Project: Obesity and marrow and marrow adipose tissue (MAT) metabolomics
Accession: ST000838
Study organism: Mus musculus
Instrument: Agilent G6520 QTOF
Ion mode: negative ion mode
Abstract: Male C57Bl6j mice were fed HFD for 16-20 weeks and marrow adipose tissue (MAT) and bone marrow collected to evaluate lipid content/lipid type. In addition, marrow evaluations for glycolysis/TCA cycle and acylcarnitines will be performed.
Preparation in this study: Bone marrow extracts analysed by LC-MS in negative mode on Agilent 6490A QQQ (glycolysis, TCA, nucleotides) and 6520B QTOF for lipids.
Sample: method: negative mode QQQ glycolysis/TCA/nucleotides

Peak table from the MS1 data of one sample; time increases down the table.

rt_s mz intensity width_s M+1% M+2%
502 101.026 1.1e3 30 - -
502 253.016 1.1e3 11 - -
503 330.978 1.3e3 9 - -
503 325.185 1.2e3 24 - -
503 270.899 7.9e2 9 - -
504 269.251 8.3e2 6 - -
505 290.070 9.8e2 32 - -
505 390.130 9.0e2 49 - -
505 529.288 8.7e2 67 - -
506 250.983 1.5e3 50 - -
506 119.026 1.2e3 17 - -
507 209.069 1.0e3 19 - -
507 346.096 9.1e2 38 - -
509 501.267 8.1e2 23 - -
513 515.284 8.4e2 31 - -
514 253.018 1.1e3 10 - -
514 253.220 9.1e2 91 - -
517 461.270 9.2e2 40 - -
517 325.189 8.8e2 7 - -
518 372.139 8.9e2 44 - -
519 331.106 1.6e3 8 - -
519 119.022 1.2e3 17 - -
519 365.034 7.7e2 18 - -
521 388.136 1.6e3 28 - -
521 434.976 7.9e2 52 - -
524 502.257 9.4e2 32 - -
525 209.065 1.0e3 12 - -
525 297.034 9.2e2 17 - -
526 390.136 8.5e2 18 - -
526 253.218 8.3e2 18 - -
526 335.905 7.8e2 13 - -
528 116.965 8.1e2 32 - -
529 263.060 1.2e3 27 - -
529 253.020 1.0e3 8 - -
530 177.041 1.3e3 56 - -
530 503.280 9.0e2 15 - -
530 136.934 8.0e2 19 - -
531 230.987 1.2e3 13 - -
533 329.096 1.7e3 124 - -
534 340.039 8.4e2 87 - -
